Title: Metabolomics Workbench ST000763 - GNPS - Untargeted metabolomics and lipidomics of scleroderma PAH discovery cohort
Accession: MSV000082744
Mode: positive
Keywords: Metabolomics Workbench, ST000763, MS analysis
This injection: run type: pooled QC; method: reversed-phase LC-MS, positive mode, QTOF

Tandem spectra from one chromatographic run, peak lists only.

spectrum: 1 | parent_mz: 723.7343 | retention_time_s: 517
| No. | mz | Rel. Int. |
| --- | --- | --- |
| 1 | 88.1138 | 32 |
| 2 | 264.2686 | 12 |
| 3 | 369.3519 | 5 |
| 4 | 370.3564 | 6 |
| 5 | 600.6091 | 5 |
| 6 | 606.6223 | 3 |
| 7 | 618.6197 | 63 |
| 8 | 624.6271 | 16 |
| 9 | 636.6301 | 25 |
| 10 | 723.7327 | 100 |

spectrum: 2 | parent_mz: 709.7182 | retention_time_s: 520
| No. | mz | Rel. Int. |
| --- | --- | --- |
| 1 | 59.0636 | 23 |
| 2 | 74.0984 | 27 |
| 3 | 250.2614 | 8 |
| 4 | 264.2693 | 15 |
| 5 | 594.5378 | 9 |
| 6 | 594.5773 | 10 |
| 7 | 600.6136 | 24 |
| 8 | 604.6102 | 11 |
| 9 | 608.3920 | 14 |
| 10 | 618.6138 | 100 |
| 11 | 622.6118 | 8 |
| 12 | 633.5167 | 8 |
| 13 | 636.6170 | 29 |
| 14 | 636.6473 | 12 |
| 15 | 646.6243 | 9 |
| 16 | 650.6654 | 14 |
| 17 | 664.4507 | 15 |
| 18 | 664.6661 | 8 |

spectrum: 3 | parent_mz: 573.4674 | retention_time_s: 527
| No. | mz | Rel. Int. |
| --- | --- | --- |
| 1 | 59.0622 | 16 |
| 2 | 101.0567 | 2 |
| 3 | 163.0804 | 1 |
| 4 | 191.0691 | 11 |
| 5 | 209.0729 | 2 |
| 6 | 347.1797 | 2 |
| 7 | 348.1725 | 2 |
| 8 | 349.1694 | 2 |
| 9 | 349.1786 | 3 |
| 10 | 404.2346 | 2 |
| 11 | 453.2229 | 3 |
| 12 | 461.3046 | 6 |
| 13 | 483.3479 | 1 |
| 14 | 483.8103 | 1 |
| 15 | 573.4744 | 100 |

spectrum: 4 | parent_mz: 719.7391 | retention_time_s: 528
| No. | mz | Rel. Int. |
| --- | --- | --- |
| 1 | 59.0614 | 3 |
| 2 | 184.0761 | 12 |
| 3 | 264.2701 | 5 |
| 4 | 265.2732 | 4 |
| 5 | 266.2824 | 5 |
| 6 | 282.2773 | 11 |
| 7 | 283.2824 | 6 |
| 8 | 339.2733 | 4 |
| 9 | 339.2927 | 7 |
| 10 | 340.2989 | 6 |
| 11 | 602.6274 | 8 |
| 12 | 620.6321 | 100 |
| 13 | 632.6190 | 3 |
| 14 | 633.6351 | 8 |
| 15 | 661.6133 | 5 |
| 16 | 683.6599 | 3 |
| 17 | 684.6016 | 11 |
| 18 | 719.7338 | 64 |

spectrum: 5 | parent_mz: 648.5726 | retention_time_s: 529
| No. | mz | Rel. Int. |
| --- | --- | --- |
| 1 | 203.1032 | 3 |
| 2 | 262.2556 | 2 |
| 3 | 264.2718 | 10 |
| 4 | 368.3853 | 4 |
| 5 | 612.5956 | 6 |
| 6 | 613.5449 | 5 |
| 7 | 613.5993 | 68 |
| 8 | 630.6192 | 41 |
| 9 | 632.6301 | 4 |
| 10 | 648.5684 | 100 |

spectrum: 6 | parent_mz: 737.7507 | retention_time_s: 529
| No. | mz | Rel. Int. |
| --- | --- | --- |
| 1 | 88.1137 | 42 |
| 2 | 264.2694 | 20 |
| 3 | 282.2805 | 3 |
| 4 | 614.6224 | 9 |
| 5 | 632.6359 | 95 |
| 6 | 638.6455 | 3 |
| 7 | 650.6464 | 36 |
| 8 | 737.7495 | 100 |

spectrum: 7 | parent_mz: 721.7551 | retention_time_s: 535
| No. | mz | Rel. Int. |
| --- | --- | --- |
| 1 | 88.1134 | 26 |
| 2 | 266.2844 | 4 |
| 3 | 368.3867 | 2 |
| 4 | 369.3520 | 2 |
| 5 | 370.3530 | 2 |
| 6 | 451.2198 | 2 |
| 7 | 580.5372 | 5 |
| 8 | 616.6376 | 5 |
| 9 | 634.6483 | 51 |
| 10 | 658.6555 | 3 |
| 11 | 686.6151 | 2 |
| 12 | 721.7535 | 100 |

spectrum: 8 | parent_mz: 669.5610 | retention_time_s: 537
| No. | mz | Rel. Int. |
| --- | --- | --- |
| 1 | 161.1331 | 9 |
| 2 | 243.2142 | 2 |
| 3 | 278.2871 | 4 |
| 4 | 298.3027 | 2 |
| 5 | 367.3401 | 5 |
| 6 | 369.3536 | 56 |
| 7 | 587.5189 | 8 |
| 8 | 634.6139 | 5 |
| 9 | 651.6502 | 5 |
| 10 | 669.5538 | 100 |

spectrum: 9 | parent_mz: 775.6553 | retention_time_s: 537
| No. | mz | Rel. Int. |
| --- | --- | --- |
| 1 | 59.0641 | 6 |
| 2 | 184.0734 | 13 |
| 3 | 185.0753 | 4 |
| 4 | 262.2534 | 8 |
| 5 | 290.2822 | 2 |
| 6 | 445.1974 | 7 |
| 7 | 569.4547 | 2 |
| 8 | 640.6170 | 2 |
| 9 | 640.6537 | 4 |
| 10 | 658.6464 | 67 |
| 11 | 674.6437 | 6 |
| 12 | 676.6582 | 19 |
| 13 | 715.4562 | 40 |
| 14 | 758.7044 | 2 |
| 15 | 775.6481 | 100 |

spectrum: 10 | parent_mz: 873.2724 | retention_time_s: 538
| No. | mz | Rel. Int. |
| --- | --- | --- |
| 1 | 59.0615 | 2 |
| 2 | 184.0735 | 23 |
| 3 | 574.4756 | 5 |
| 4 | 781.6453 | 4 |
| 5 | 786.6041 | 24 |
| 6 | 786.6337 | 7 |
| 7 | 813.4334 | 3 |
| 8 | 837.7048 | 5 |
| 9 | 855.6963 | 3 |
| 10 | 856.6916 | 7 |
| 11 | 873.2704 | 100 |

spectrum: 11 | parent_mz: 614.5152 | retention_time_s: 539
| No. | mz | Rel. Int. |
| --- | --- | --- |
| 1 | 83.0877 | 1 |
| 2 | 100.1130 | 27 |
| 3 | 267.0034 | 2 |
| 4 | 281.0152 | 5 |
| 5 | 295.0284 | 2 |
| 6 | 327.2850 | 1 |
| 7 | 549.3260 | 2 |
| 8 | 551.2927 | 3 |
| 9 | 563.3550 | 3 |
| 10 | 579.3528 | 2 |
| 11 | 579.3834 | 7 |
| 12 | 579.5379 | 9 |
| 13 | 579.5770 | 2 |
| 14 | 597.3927 | 2 |
| 15 | 597.4573 | 5 |
| 16 | 597.5083 | 2 |
| 17 | 597.5659 | 5 |
| 18 | 614.5175 | 100 |

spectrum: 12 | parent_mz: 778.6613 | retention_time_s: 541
| No. | mz | Rel. Int. |
| --- | --- | --- |
| 1 | 193.0154 | 2 |
| 2 | 221.0487 | 10 |
| 3 | 461.2950 | 4 |
| 4 | 473.3300 | 19 |
| 5 | 489.3304 | 3 |
| 6 | 491.3438 | 2 |
| 7 | 577.5205 | 2 |
| 8 | 595.4775 | 3 |
| 9 | 661.6677 | 2 |
| 10 | 679.6832 | 2 |
| 11 | 713.5777 | 3 |
| 12 | 725.6123 | 7 |
| 13 | 743.6231 | 55 |
| 14 | 760.6443 | 2 |
| 15 | 761.6320 | 7 |
| 16 | 778.6595 | 100 |
